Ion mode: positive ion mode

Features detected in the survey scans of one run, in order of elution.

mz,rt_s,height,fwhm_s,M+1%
369.352,356,7.2e3,23,-
583.263,357,7.6e3,3,-
482.546,357,3.2e4,3,6
566.275,357,2.2e4,3,27
269.643,357,1.6e4,3,30
302.619,357,1.2e4,3,26
184.002,357,9.9e3,3,-
255.945,357,9.4e3,6,-
464.311,357,6.9e3,3,26
567.277,357,6.0e3,3,-
526.293,358,2.5e4,3,25
398.325,358,2.4e4,4,24
303.647,359,3.2e4,2,33
473.198,359,4.6e4,3,18
314.305,359,4.3e4,3,18
258.626,359,3.3e4,3,26
590.318,359,3.1e4,2,27
460.281,359,2.0e4,4,23
457.400,359,1.2e4,3,31
497.200,359,6.5e3,2,-
255.232,359,6.0e3,2,-
250.634,359,5.9e3,3,-
500.274,360,3.6e4,3,-
337.273,360,2.3e4,3,22
478.514,360,1.9e4,3,-
503.299,360,1.7e4,2,-
457.226,360,7.9e3,3,26
455.185,360,1.5e4,4,20
518.292,360,3.5e4,3,52
530.291,360,9.7e3,3,51
298.041,361,3.0e4,1,-
198.939,361,1.6e4,1,-
101.949,361,1.3e4,1,-
231.907,361,1.1e4,2,-
167.991,361,9.6e3,1,-
291.650,361,4.4e4,4,28
551.309,361,2.8e4,3,49
288.635,361,1.4e4,3,-
623.437,361,1.4e4,2,-
308.621,361,8.2e3,4,33
